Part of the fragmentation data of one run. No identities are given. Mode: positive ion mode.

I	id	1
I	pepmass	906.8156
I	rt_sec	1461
Ion m/z & relative abundance \\
90.977 & 999 \\
226.953 & 481 \\
158.964 & 309 \\
362.925 & 287 \\
430.912 & 238 \\
227.954 & 84 \\
498.904 & 84 \\
294.941 & 76 \\
566.893 & 54 \\
360.918 & 51 \\
281.138 & 50 \\
432.922 & 50 \\
106.951 & 48 \\
161.018 & 40 \\
297.202 & 39 \\
83.060 & 38 \\
139.077 & 37 \\
241.996 & 37 \\
383.253 & 37 \\
567.886 & 37 \\
136.112 & 36 \\
180.060 & 35 \\
355.218 & 35 \\
295.930 & 34 \\
497.286 & 34 \\
181.131 & 32 \\
389.198 & 31 \\
252.912 & 29 \\
117.091 & 27 \\
181.951 & 27 \\
365.021 & 27 \\
613.363 & 27 \\
736.675 & 27 \\
135.004 & 26 \\
407.323 & 26 \\
498.933 & 26 \\
//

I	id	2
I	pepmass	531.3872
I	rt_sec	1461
Ion m/z & relative abundance \\
531.389 & 999 \\
90.978 & 198 \\
488.310 & 108 \\
62.982 & 85 \\
158.964 & 75 \\
327.221 & 73 \\
208.115 & 66 \\
259.128 & 64 \\
278.112 & 64 \\
476.798 & 64 \\
375.289 & 63 \\
234.128 & 61 \\
95.051 & 59 \\
237.148 & 57 \\
177.056 & 56 \\
390.314 & 56 \\
144.927 & 54 \\
226.159 & 54 \\
254.102 & 54 \\
164.955 & 49 \\
503.330 & 47 \\
226.951 & 45 \\
418.353 & 45 \\
158.096 & 43 \\
280.209 & 40 \\
529.460 & 38 \\
159.109 & 36 \\
232.912 & 36 \\
239.165 & 36 \\
258.901 & 35 \\
265.141 & 35 \\
475.375 & 35 \\
236.140 & 33 \\
516.850 & 33 \\
362.940 & 31 \\
529.416 & 31 \\
//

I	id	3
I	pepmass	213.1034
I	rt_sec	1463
Ion m/z & relative abundance \\
213.102 & 999 \\
169.076 & 625 \\
170.084 & 538 \\
198.077 & 304 \\
144.080 & 94 \\
171.090 & 78 \\
199.082 & 55 \\
142.053 & 51 \\
79.056 & 50 \\
89.040 & 46 \\
155.061 & 44 \\
95.005 & 43 \\
171.057 & 41 \\
183.093 & 39 \\
144.067 & 38 \\
168.066 & 31 \\
145.081 & 29 \\
181.093 & 27 \\
128.145 & 25 \\
116.049 & 22 \\
119.075 & 22 \\
129.058 & 21 \\
143.072 & 16 \\
//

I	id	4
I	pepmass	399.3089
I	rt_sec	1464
Ion m/z & relative abundance \\
399.308 & 999 \\
81.018 & 247 \\
236.127 & 93 \\
90.975 & 80 \\
67.016 & 71 \\
357.292 & 71 \\
111.007 & 65 \\
210.114 & 63 \\
105.010 & 56 \\
263.158 & 56 \\
94.026 & 53 \\
260.102 & 51 \\
370.328 & 51 \\
122.054 & 50 \\
194.115 & 50 \\
326.134 & 48 \\
158.967 & 47 \\
108.041 & 41 \\
183.037 & 41 \\
370.206 & 39 \\
156.078 & 38 \\
325.204 & 36 \\
207.101 & 33 \\
291.186 & 32 \\
106.066 & 30 \\
248.156 & 30 \\
253.928 & 21 \\
//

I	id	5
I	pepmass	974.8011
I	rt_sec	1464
Ion m/z & relative abundance \\
90.977 & 999 \\
226.952 & 579 \\
430.916 & 438 \\
362.926 & 371 \\
158.964 & 349 \\
498.901 & 194 \\
294.939 & 96 \\
162.050 & 94 \\
305.096 & 74 \\
80.947 & 61 \\
179.002 & 57 \\
154.158 & 55 \\
275.052 & 55 \\
363.926 & 54 \\
168.981 & 50 \\
174.127 & 49 \\
360.917 & 49 \\
401.170 & 47 \\
390.813 & 44 \\
496.898 & 44 \\
838.838 & 43 \\
872.793 & 40 \\
208.180 & 39 \\
298.028 & 39 \\
705.530 & 39 \\
132.081 & 36 \\
156.961 & 36 \\
239.002 & 36 \\
569.070 & 36 \\
972.664 & 36 \\
393.218 & 32 \\
573.479 & 31 \\
341.167 & 30 \\
430.941 & 30 \\
972.205 & 30 \\
546.380 & 27 \\
//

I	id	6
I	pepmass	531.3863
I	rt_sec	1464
Ion m/z & relative abundance \\
531.386 & 999 \\
158.964 & 145 \\
226.952 & 87 \\
90.979 & 83 \\
71.085 & 65 \\
496.829 & 56 \\
224.137 & 55 \\
240.088 & 55 \\
253.016 & 55 \\
210.128 & 54 \\
529.413 & 54 \\
226.970 & 52 \\
204.086 & 51 \\
279.197 & 51 \\
509.243 & 51 \\
222.127 & 50 \\
254.100 & 48 \\
230.043 & 47 \\
236.142 & 45 \\
529.452 & 45 \\
334.253 & 44 \\
176.064 & 43 \\
224.942 & 43 \\
348.268 & 43 \\
120.989 & 41 \\
278.245 & 41 \\
332.185 & 41 \\
185.070 & 40 \\
260.903 & 40 \\
404.337 & 40 \\
165.088 & 39 \\
184.115 & 39 \\
278.191 & 37 \\
280.214 & 37 \\
261.068 & 36 \\
387.376 & 36 \\
//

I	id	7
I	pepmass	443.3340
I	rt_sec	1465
Ion m/z & relative abundance \\
443.336 & 999 \\
194.115 & 70 \\
90.976 & 65 \\
309.130 & 57 \\
172.113 & 56 \\
133.099 & 52 \\
145.097 & 52 \\
246.222 & 43 \\
307.010 & 43 \\
343.316 & 41 \\
224.100 & 38 \\
375.220 & 34 \\
309.030 & 30 \\
330.313 & 29 \\
372.173 & 27 \\
309.163 & 25 \\
331.217 & 25 \\
//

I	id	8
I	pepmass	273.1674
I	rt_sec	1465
Ion m/z & relative abundance \\
273.168 & 999 \\
59.061 & 138 \\
205.045 & 105 \\
172.988 & 88 \\
162.996 & 80 \\
144.046 & 77 \\
142.067 & 75 \\
101.070 & 69 \\
159.069 & 69 \\
218.993 & 69 \\
201.091 & 61 \\
230.141 & 58 \\
188.072 & 55 \\
198.064 & 44 \\
109.100 & 41 \\
//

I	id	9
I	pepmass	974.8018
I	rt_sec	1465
Ion m/z & relative abundance \\
90.977 & 999 \\
226.951 & 861 \\
158.964 & 446 \\
430.916 & 406 \\
498.903 & 364 \\
362.929 & 357 \\
156.953 & 135 \\
973.169 & 119 \\
224.946 & 112 \\
579.952 & 93 \\
771.844 & 86 \\
363.932 & 84 \\
58.074 & 82 \\
91.984 & 79 \\
106.951 & 77 \\
162.049 & 77 \\
296.964 & 77 \\
392.917 & 77 \\
466.229 & 77 \\
780.984 & 75 \\
428.908 & 72 \\
933.875 & 72 \\
129.986 & 68 \\
174.129 & 68 \\
490.311 & 68 \\
360.915 & 65 \\
566.890 & 65 \\
186.090 & 63 \\
98.985 & 61 \\
159.120 & 61 \\
296.950 & 61 \\
308.117 & 61 \\
448.022 & 61 \\
942.690 & 61 \\
957.785 & 61 \\
178.981 & 58 \\
//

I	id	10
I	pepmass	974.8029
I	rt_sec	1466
Ion m/z & relative abundance \\
90.977 & 999 \\
430.916 & 799 \\
226.952 & 743 \\
158.965 & 657 \\
362.926 & 528 \\
498.896 & 196 \\
156.958 & 157 \\
566.893 & 116 \\
112.049 & 93 \\
117.068 & 87 \\
618.814 & 83 \\
110.000 & 78 \\
158.017 & 78 \\
224.941 & 74 \\
59.058 & 70 \\
128.108 & 70 \\
128.954 & 70 \\
174.131 & 70 \\
448.408 & 66 \\
931.836 & 64 \\
567.885 & 62 \\
224.978 & 60 \\
224.989 & 60 \\
907.163 & 60 \\
716.890 & 58 \\
128.971 & 56 \\
215.167 & 56 \\
294.941 & 56 \\
296.989 & 56 \\
431.922 & 56 \\
876.817 & 56 \\
464.339 & 54 \\
350.009 & 52 \\
355.076 & 52 \\
363.929 & 52 \\
315.184 & 50 \\
//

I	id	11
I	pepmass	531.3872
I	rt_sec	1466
Ion m/z & relative abundance \\
531.386 & 999 \\
90.977 & 125 \\
226.950 & 103 \\
529.455 & 92 \\
509.654 & 75 \\
203.082 & 72 \\
81.070 & 67 \\
184.117 & 67 \\
175.037 & 65 \\
132.081 & 63 \\
210.126 & 62 \\
266.101 & 62 \\
101.073 & 60 \\
83.009 & 58 \\
360.254 & 58 \\
259.130 & 57 \\
192.952 & 55 \\
319.226 & 55 \\
156.082 & 53 \\
202.159 & 50 \\
487.411 & 50 \\
415.314 & 47 \\
417.338 & 45 \\
503.449 & 45 \\
249.155 & 43 \\
322.251 & 43 \\
296.235 & 42 \\
352.294 & 42 \\
460.406 & 38 \\
205.195 & 37 \\
307.144 & 37 \\
392.329 & 37 \\
477.425 & 37 \\
266.187 & 35 \\
248.142 & 33 \\
306.198 & 33 \\
//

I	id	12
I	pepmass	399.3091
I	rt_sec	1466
Ion m/z & relative abundance \\
399.310 & 999 \\
81.019 & 118 \\
165.112 & 105 \\
164.104 & 80 \\
197.021 & 59 \\
185.074 & 54 \\
69.047 & 53 \\
188.067 & 50 \\
195.121 & 50 \\
210.110 & 50 \\
236.127 & 50 \\
220.124 & 49 \\
129.988 & 48 \\
142.121 & 48 \\
263.055 & 45 \\
101.073 & 43 \\
96.988 & 40 \\
136.064 & 40 \\
90.976 & 39 \\
95.011 & 39 \\
211.137 & 39 \\
166.115 & 37 \\
185.115 & 34 \\
337.170 & 34 \\
157.089 & 33 \\
158.962 & 25 \\
341.133 & 23 \\
212.253 & 22 \\
194.114 & 17 \\
//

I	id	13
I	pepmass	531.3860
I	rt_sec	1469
Ion m/z & relative abundance \\
531.387 & 999 \\
101.074 & 97 \\
226.956 & 94 \\
253.178 & 55 \\
227.133 & 49 \\
529.448 & 46 \\
158.964 & 45 \\
281.218 & 42 \\
90.976 & 40 \\
319.228 & 40 \\
376.302 & 40 \\
488.425 & 39 \\
419.216 & 37 \\
132.985 & 35 \\
191.025 & 35 \\
264.173 & 35 \\
223.134 & 34 \\
241.199 & 34 \\
451.236 & 34 \\
225.152 & 33 \\
238.155 & 33 \\
395.202 & 31 \\
134.021 & 27 \\
332.225 & 27 \\
391.318 & 27 \\
271.122 & 25 \\
300.162 & 24 \\
334.250 & 24 \\
135.004 & 22 \\
292.208 & 22 \\
198.130 & 21 \\
303.227 & 21 \\
336.267 & 21 \\
401.402 & 18 \\
459.389 & 18 \\
243.067 & 17 \\
//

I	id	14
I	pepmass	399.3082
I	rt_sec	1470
Ion m/z & relative abundance \\
399.307 & 999 \\
81.018 & 164 \\
128.955 & 86 \\
77.004 & 68 \\
219.141 & 66 \\
93.056 & 63 \\
164.101 & 62 \\
122.058 & 47 \\
166.119 & 47 \\
194.122 & 47 \\
123.064 & 45 \\
256.208 & 45 \\
165.052 & 40 \\
128.054 & 39 \\
210.110 & 39 \\
353.202 & 36 \\
369.335 & 36 \\
315.184 & 34 \\
328.186 & 34 \\
340.193 & 31 \\
161.135 & 29 \\
303.189 & 24 \\
397.369 & 24 \\
//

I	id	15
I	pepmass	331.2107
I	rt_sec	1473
Ion m/z & relative abundance \\
331.212 & 999 \\
316.192 & 129 \\
158.096 & 122 \\
258.132 & 117 \\
57.069 & 99 \\
104.994 & 87 \\
173.117 & 87 \\
222.135 & 83 \\
171.103 & 81 \\
90.976 & 78 \\
159.100 & 76 \\
116.108 & 74 \\
273.145 & 71 \\
301.174 & 71 \\
209.109 & 69 \\
285.263 & 60 \\
102.128 & 58 \\
286.137 & 58 \\
309.213 & 55 \\
134.098 & 37 \\
//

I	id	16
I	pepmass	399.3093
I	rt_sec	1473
Ion m/z & relative abundance \\
399.308 & 999 \\
90.977 & 337 \\
81.019 & 303 \\
94.026 & 116 \\
134.021 & 97 \\
168.059 & 84 \\
182.098 & 84 \\
295.125 & 82 \\
67.057 & 80 \\
210.112 & 70 \\
155.056 & 67 \\
108.038 & 65 \\
86.095 & 61 \\
131.037 & 61 \\
331.111 & 61 \\
344.161 & 61 \\
368.187 & 59 \\
158.963 & 57 \\
169.048 & 53 \\
195.005 & 53 \\
196.059 & 53 \\
150.086 & 51 \\
158.098 & 51 \\
234.121 & 51 \\
198.127 & 48 \\
364.263 & 42 \\
331.206 & 40 \\
217.107 & 38 \\
263.084 & 38 \\
295.149 & 38 \\
205.012 & 36 \\
264.062 & 36 \\
323.151 & 36 \\
//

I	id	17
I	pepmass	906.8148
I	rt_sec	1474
Ion m/z & relative abundance \\
90.977 & 999 \\
226.953 & 870 \\
430.914 & 516 \\
158.964 & 452 \\
362.926 & 433 \\
566.893 & 111 \\
170.970 & 74 \\
294.937 & 73 \\
820.703 & 70 \\
62.982 & 68 \\
157.960 & 64 \\
228.022 & 64 \\
341.200 & 61 \\
91.980 & 58 \\
336.931 & 55 \\
431.925 & 55 \\
859.597 & 55 \\
164.922 & 50 \\
360.916 & 50 \\
624.847 & 50 \\
174.135 & 47 \\
787.052 & 47 \\
357.188 & 46 \\
384.174 & 42 \\
193.027 & 41 \\
248.025 & 41 \\
64.977 & 39 \\
401.110 & 39 \\
464.995 & 39 \\
702.864 & 39 \\
311.008 & 38 \\
533.373 & 38 \\
79.053 & 35 \\
178.983 & 35 \\
292.934 & 35 \\
418.309 & 35 \\
//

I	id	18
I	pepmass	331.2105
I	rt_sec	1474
Ion m/z & relative abundance \\
331.211 & 999 \\
317.111 & 162 \\
299.153 & 95 \\
215.144 & 91 \\
152.079 & 75 \\
211.131 & 73 \\
222.123 & 73 \\
246.131 & 71 \\
167.995 & 65 \\
74.096 & 63 \\
135.099 & 63 \\
159.041 & 63 \\
172.101 & 63 \\
272.133 & 61 \\
315.184 & 61 \\
170.094 & 55 \\
258.129 & 55 \\
285.143 & 55 \\
133.025 & 49 \\
300.157 & 47 \\
157.084 & 45 \\
273.163 & 45 \\
174.125 & 41 \\
274.159 & 41 \\
263.071 & 36 \\
//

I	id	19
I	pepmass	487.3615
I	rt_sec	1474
Ion m/z & relative abundance \\
487.361 & 999 \\
165.112 & 301 \\
90.978 & 156 \\
194.114 & 149 \\
226.953 & 118 \\
158.967 & 117 \\
216.921 & 89 \\
485.403 & 69 \\
150.088 & 62 \\
290.192 & 57 \\
375.160 & 57 \\
164.105 & 55 \\
210.135 & 51 \\
221.097 & 51 \\
206.099 & 50 \\
282.900 & 49 \\
149.120 & 48 \\
81.020 & 45 \\
265.944 & 42 \\
91.979 & 41 \\
190.069 & 40 \\
201.112 & 40 \\
428.330 & 40 \\
120.081 & 39 \\
108.041 & 37 \\
210.111 & 37 \\
283.089 & 36 \\
217.082 & 32 \\
283.984 & 31 \\
166.119 & 30 \\
192.099 & 30 \\
244.053 & 30 \\
158.100 & 28 \\
372.362 & 28 \\
259.226 & 24 \\
122.963 & 23 \\
//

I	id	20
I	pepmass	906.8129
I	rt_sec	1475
Ion m/z & relative abundance \\
90.977 & 999 \\
226.951 & 925 \\
430.915 & 457 \\
362.926 & 364 \\
158.964 & 349 \\
498.903 & 208 \\
224.945 & 113 \\
227.959 & 93 \\
360.914 & 84 \\
294.946 & 79 \\
607.193 & 78 \\
162.052 & 76 \\
817.214 & 67 \\
702.862 & 61 \\
363.169 & 59 \\
566.886 & 59 \\
295.952 & 56 \\
499.904 & 56 \\
590.325 & 56 \\
132.987 & 52 \\
417.787 & 52 \\
144.999 & 49 \\
729.994 & 49 \\
174.127 & 46 \\
226.931 & 46 \\
282.067 & 46 \\
292.935 & 44 \\
403.953 & 44 \\
521.119 & 44 \\
904.857 & 44 \\
156.953 & 42 \\
401.939 & 42 \\
495.299 & 42 \\
228.143 & 40 \\
486.407 & 40 \\
557.565 & 40 \\
//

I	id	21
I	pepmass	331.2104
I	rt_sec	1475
Ion m/z & relative abundance \\
331.210 & 999 \\
158.094 & 132 \\
94.065 & 110 \\
187.150 & 80 \\
287.152 & 80 \\
302.156 & 78 \\
288.204 & 76 \\
300.158 & 74 \\
172.113 & 72 \\
195.121 & 70 \\
130.066 & 66 \\
271.089 & 62 \\
231.102 & 54 \\
315.184 & 54 \\
98.985 & 52 \\
203.086 & 52 \\
208.120 & 36 \\
162.065 & 34 \\
//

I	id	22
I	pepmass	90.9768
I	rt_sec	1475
Ion m/z & relative abundance \\
62.929 & 999 \\
46.987 & 142 \\
63.035 & 91 \\
//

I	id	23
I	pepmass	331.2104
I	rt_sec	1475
Ion m/z & relative abundance \\
331.211 & 999 \\
157.085 & 90 \\
102.126 & 89 \\
271.123 & 87 \\
301.169 & 87 \\
315.181 & 83 \\
158.097 & 80 \\
286.147 & 75 \\
90.979 & 71 \\
183.108 & 66 \\
316.204 & 62 \\
274.145 & 59 \\
265.141 & 57 \\
299.153 & 55 \\
302.172 & 51 \\
264.165 & 48 \\
285.139 & 48 \\
98.985 & 46 \\
171.106 & 46 \\
300.159 & 46 \\
287.239 & 44 \\
245.122 & 41 \\
314.994 & 37 \\
//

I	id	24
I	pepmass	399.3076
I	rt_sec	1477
Ion m/z & relative abundance \\
399.308 & 999 \\
81.018 & 128 \\
108.043 & 106 \\
194.117 & 101 \\
146.099 & 89 \\
137.029 & 73 \\
165.115 & 63 \\
265.129 & 56 \\
106.949 & 51 \\
94.027 & 50 \\
210.107 & 50 \\
150.088 & 44 \\
339.190 & 41 \\
123.064 & 39 \\
190.069 & 39 \\
325.166 & 39 \\
101.071 & 38 \\
198.128 & 38 \\
276.160 & 36 \\
104.994 & 34 \\
299.261 & 32 \\
//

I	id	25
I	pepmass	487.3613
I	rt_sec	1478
Ion m/z & relative abundance \\
487.360 & 999 \\
165.112 & 263 \\
81.018 & 241 \\
194.114 & 130 \\
226.951 & 94 \\
216.927 & 87 \\
447.342 & 76 \\
90.978 & 72 \\
158.964 & 63 \\
402.319 & 63 \\
452.322 & 60 \\
80.951 & 56 \\
285.070 & 52 \\
291.161 & 51 \\
82.941 & 48 \\
164.105 & 48 \\
308.066 & 48 \\
447.360 & 47 \\
136.075 & 44 \\
352.195 & 43 \\
149.026 & 41 \\
484.394 & 41 \\
200.142 & 40 \\
215.126 & 39 \\
362.284 & 39 \\
343.142 & 37 \\
208.113 & 36 \\
304.203 & 36 \\
94.025 & 35 \\
316.180 & 33 \\
351.228 & 33 \\
93.057 & 32 \\
189.105 & 31 \\
430.343 & 31 \\
275.161 & 29 \\
306.220 & 29 \\
//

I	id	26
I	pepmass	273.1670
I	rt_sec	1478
Ion m/z & relative abundance \\
273.168 & 999 \\
113.060 & 46 \\
90.977 & 45 \\
80.947 & 37 \\
99.077 & 37 \\
232.128 & 36 \\
257.076 & 36 \\
132.987 & 28 \\
239.135 & 26 \\
98.920 & 25 \\
183.065 & 24 \\
172.076 & 22 \\
218.997 & 21 \\
72.079 & 17 \\
255.067 & 14 \\
//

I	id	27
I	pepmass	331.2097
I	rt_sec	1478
Ion m/z & relative abundance \\
331.210 & 999 \\
194.115 & 197 \\
174.128 & 110 \\
174.991 & 106 \\
299.159 & 79 \\
158.101 & 73 \\
286.151 & 73 \\
134.102 & 64 \\
317.163 & 62 \\
149.024 & 57 \\
285.139 & 57 \\
173.122 & 53 \\
316.197 & 53 \\
301.170 & 47 \\
144.081 & 42 \\
172.131 & 42 \\
265.141 & 42 \\
69.032 & 40 \\
121.062 & 40 \\
284.256 & 35 \\
128.954 & 33 \\
76.891 & 29 \\
263.165 & 29 \\
//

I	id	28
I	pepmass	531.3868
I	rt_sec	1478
Ion m/z & relative abundance \\
531.387 & 999 \\
158.963 & 151 \\
259.094 & 79 \\
529.547 & 66 \\
194.022 & 65 \\
226.952 & 65 \\
331.214 & 65 \\
192.006 & 60 \\
190.911 & 54 \\
259.133 & 54 \\
278.186 & 54 \\
159.121 & 53 \\
250.152 & 50 \\
259.025 & 50 \\
360.977 & 50 \\
107.072 & 48 \\
184.112 & 48 \\
395.200 & 48 \\
240.171 & 47 \\
268.958 & 47 \\
275.151 & 45 \\
325.172 & 44 \\
503.326 & 44 \\
226.156 & 41 \\
428.214 & 40 \\
144.999 & 37 \\
292.203 & 37 \\
351.040 & 37 \\
474.422 & 37 \\
267.064 & 35 \\
174.128 & 34 \\
484.322 & 34 \\
491.331 & 32 \\
210.132 & 31 \\
237.149 & 31 \\
261.075 & 31 \\
//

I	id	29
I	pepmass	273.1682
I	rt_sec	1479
Ion m/z & relative abundance \\
273.168 & 999 \\
159.071 & 130 \\
130.064 & 68 \\
172.990 & 66 \\
144.982 & 60 \\
255.065 & 59 \\
62.927 & 57 \\
172.076 & 57 \\
101.072 & 51 \\
162.993 & 51 \\
191.107 & 42 \\
115.054 & 31 \\
//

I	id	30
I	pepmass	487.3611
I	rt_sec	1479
Ion m/z & relative abundance \\
487.363 & 999 \\
165.113 & 170 \\
226.950 & 140 \\
194.117 & 138 \\
81.017 & 135 \\
90.979 & 76 \\
350.230 & 76 \\
95.034 & 69 \\
217.047 & 62 \\
277.188 & 60 \\
158.966 & 59 \\
216.925 & 58 \\
218.103 & 51 \\
176.039 & 49 \\
216.917 & 49 \\
357.017 & 49 \\
196.108 & 48 \\
85.099 & 46 \\
147.998 & 46 \\
445.343 & 46 \\
129.071 & 45 \\
243.082 & 42 \\
262.156 & 42 \\
346.167 & 41 \\
101.078 & 39 \\
220.112 & 38 \\
259.132 & 38 \\
419.271 & 38 \\
311.315 & 36 \\
330.214 & 36 \\
358.197 & 36 \\
293.085 & 35 \\
414.270 & 35 \\
148.935 & 27 \\
249.148 & 27 \\
221.038 & 25 \\
//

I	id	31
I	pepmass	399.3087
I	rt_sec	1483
Ion m/z & relative abundance \\
399.307 & 999 \\
90.977 & 353 \\
81.018 & 204 \\
69.046 & 132 \\
83.083 & 132 \\
101.070 & 110 \\
197.030 & 102 \\
59.059 & 94 \\
94.024 & 91 \\
253.181 & 91 \\
201.061 & 83 \\
128.954 & 75 \\
166.125 & 75 \\
194.115 & 75 \\
192.099 & 72 \\
331.206 & 66 \\
357.230 & 66 \\
383.262 & 63 \\
87.024 & 55 \\
258.036 & 55 \\
165.113 & 52 \\
163.111 & 50 \\
//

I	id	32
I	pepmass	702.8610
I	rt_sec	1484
Ion m/z & relative abundance \\
226.952 & 999 \\
90.977 & 459 \\
158.964 & 195 \\
362.928 & 74 \\
101.072 & 38 \\
161.120 & 36 \\
294.939 & 33 \\
700.672 & 33 \\
45.032 & 32 \\
81.072 & 29 \\
363.928 & 28 \\
682.467 & 26 \\
172.115 & 24 \\
200.144 & 24 \\
214.157 & 23 \\
282.142 & 23 \\
298.030 & 22 \\
228.953 & 21 \\
//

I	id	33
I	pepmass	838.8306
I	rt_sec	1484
Ion m/z & relative abundance \\
226.951 & 999 \\
90.977 & 919 \\
362.927 & 371 \\
158.965 & 331 \\
430.915 & 197 \\
294.939 & 98 \\
499.904 & 72 \\
566.893 & 64 \\
112.112 & 57 \\
157.091 & 46 \\
498.905 & 46 \\
821.566 & 46 \\
296.014 & 45 \\
499.365 & 45 \\
304.153 & 38 \\
59.060 & 37 \\
259.229 & 36 \\
266.188 & 36 \\
158.100 & 35 \\
836.787 & 35 \\
364.188 & 34 \\
621.346 & 34 \\
256.162 & 33 \\
796.507 & 33 \\
59.050 & 32 \\
430.984 & 31 \\
225.161 & 30 \\
242.189 & 30 \\
270.981 & 30 \\
387.191 & 30 \\
676.420 & 30 \\
217.901 & 29 \\
287.945 & 29 \\
316.184 & 29 \\
517.367 & 29 \\
587.345 & 29 \\
//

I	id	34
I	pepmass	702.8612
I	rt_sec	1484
Ion m/z & relative abundance \\
226.952 & 999 \\
90.976 & 456 \\
158.965 & 128 \\
362.926 & 78 \\
227.955 & 55 \\
294.941 & 52 \\
430.914 & 52 \\
700.674 & 46 \\
324.263 & 27 \\
174.129 & 25 \\
115.139 & 25 \\
162.942 & 24 \\
97.100 & 21 \\
253.173 & 21 \\
292.928 & 21 \\
89.060 & 20 \\
//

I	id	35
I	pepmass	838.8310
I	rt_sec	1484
Ion m/z & relative abundance \\
90.977 & 999 \\
226.952 & 959 \\
430.916 & 417 \\
362.928 & 205 \\
158.966 & 125 \\
294.940 & 85 \\
387.187 & 71 \\
188.052 & 55 \\
59.047 & 53 \\
566.887 & 46 \\
174.129 & 43 \\
175.039 & 43 \\
836.574 & 43 \\
837.058 & 42 \\
157.957 & 41 \\
136.019 & 39 \\
227.954 & 39 \\
228.954 & 38 \\
101.076 & 37 \\
140.067 & 37 \\
298.027 & 37 \\
836.786 & 37 \\
189.105 & 36 \\
158.952 & 35 \\
261.076 & 35 \\
797.674 & 35 \\
143.085 & 34 \\
396.359 & 33 \\
437.989 & 33 \\
186.126 & 31 \\
158.095 & 30 \\
355.177 & 30 \\
377.208 & 29 \\
156.955 & 28 \\
198.127 & 28 \\
353.139 & 27 \\
//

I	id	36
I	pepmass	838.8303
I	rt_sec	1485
Ion m/z & relative abundance \\
90.977 & 999 \\
226.952 & 617 \\
362.927 & 333 \\
430.912 & 216 \\
158.965 & 171 \\
294.938 & 117 \\
227.954 & 56 \\
498.901 & 43 \\
272.156 & 42 \\
837.064 & 42 \\
158.094 & 41 \\
195.099 & 41 \\
491.887 & 40 \\
372.164 & 38 \\
110.108 & 37 \\
212.139 & 36 \\
458.864 & 36 \\
295.939 & 34 \\
344.241 & 33 \\
837.107 & 33 \\
622.671 & 33 \\
431.926 & 32 \\
436.262 & 31 \\
174.125 & 30 \\
237.154 & 30 \\
156.955 & 29 \\
700.341 & 29 \\
162.050 & 28 \\
608.472 & 28 \\
820.654 & 28 \\
270.211 & 26 \\
496.895 & 26 \\
566.889 & 26 \\
307.013 & 25 \\
364.934 & 25 \\
387.193 & 25 \\
//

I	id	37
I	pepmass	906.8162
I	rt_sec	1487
Ion m/z & relative abundance \\
226.951 & 999 \\
90.977 & 994 \\
158.965 & 670 \\
362.926 & 494 \\
430.916 & 306 \\
294.939 & 126 \\
174.126 & 120 \\
498.901 & 95 \\
118.065 & 91 \\
708.810 & 85 \\
870.629 & 68 \\
901.739 & 66 \\
162.051 & 63 \\
123.095 & 60 \\
144.999 & 55 \\
507.152 & 55 \\
516.010 & 55 \\
569.975 & 52 \\
134.096 & 48 \\
431.924 & 48 \\
162.014 & 47 \\
579.284 & 47 \\
402.182 & 45 \\
445.266 & 45 \\
578.247 & 45 \\
464.335 & 43 \\
496.155 & 43 \\
880.570 & 43 \\
159.039 & 42 \\
228.959 & 40 \\
435.977 & 40 \\
439.163 & 40 \\
272.134 & 38 \\
533.374 & 38 \\
156.892 & 37 \\
360.914 & 37 \\
//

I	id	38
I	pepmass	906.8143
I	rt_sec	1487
Ion m/z & relative abundance \\
90.976 & 999 \\
226.952 & 579 \\
362.928 & 446 \\
158.965 & 324 \\
430.913 & 277 \\
498.900 & 105 \\
567.876 & 83 \\
294.939 & 68 \\
174.134 & 66 \\
226.121 & 66 \\
566.886 & 64 \\
263.122 & 60 \\
162.050 & 55 \\
286.185 & 55 \\
160.075 & 52 \\
175.036 & 52 \\
81.069 & 51 \\
876.129 & 51 \\
575.466 & 48 \\
297.258 & 46 \\
303.119 & 46 \\
187.131 & 45 \\
324.020 & 45 \\
904.845 & 44 \\
554.431 & 42 \\
291.112 & 41 \\
431.913 & 41 \\
144.999 & 40 \\
472.364 & 40 \\
772.516 & 40 \\
387.267 & 38 \\
693.420 & 38 \\
431.394 & 37 \\
147.118 & 36 \\
134.099 & 33 \\
284.237 & 33 \\
//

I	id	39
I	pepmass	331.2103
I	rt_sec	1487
Ion m/z & relative abundance \\
331.212 & 999 \\
157.088 & 127 \\
147.003 & 120 \\
285.135 & 105 \\
273.142 & 93 \\
301.171 & 88 \\
173.016 & 73 \\
227.027 & 64 \\
172.110 & 56 \\
98.985 & 47 \\
175.059 & 39 \\
258.131 & 39 \\
327.392 & 39 \\
//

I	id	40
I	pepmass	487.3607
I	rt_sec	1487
Ion m/z & relative abundance \\
487.359 & 999 \\
81.018 & 218 \\
226.952 & 185 \\
80.948 & 143 \\
165.114 & 125 \\
194.117 & 84 \\
158.964 & 78 \\
285.067 & 71 \\
192.101 & 70 \\
327.202 & 62 \\
216.920 & 60 \\
164.105 & 57 \\
164.122 & 55 \\
282.950 & 55 \\
316.157 & 55 \\
219.194 & 52 \\
264.143 & 49 \\
237.169 & 44 \\
325.271 & 42 \\
109.051 & 41 \\
191.077 & 41 \\
281.931 & 39 \\
436.401 & 39 \\
174.125 & 37 \\
292.211 & 37 \\
276.174 & 34 \\
305.157 & 34 \\
166.095 & 32 \\
469.370 & 32 \\
294.223 & 31 \\
485.385 & 31 \\
148.114 & 29 \\
149.022 & 29 \\
282.004 & 29 \\
452.391 & 29 \\
194.131 & 28 \\
//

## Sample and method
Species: Pseudomonas aeruginosa
Acquired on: timsTOF Pro
Strain: isolate MHH17546
Time: grown to OD600 about 2
Material: bacterial cell pellet
Extract: methanol
Medium: LB medium
Method: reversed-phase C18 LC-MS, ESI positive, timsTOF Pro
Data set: Pseudomonas aeruginosa clinical isolates
Tags: Pseudomonas aeruginosa
MassIVE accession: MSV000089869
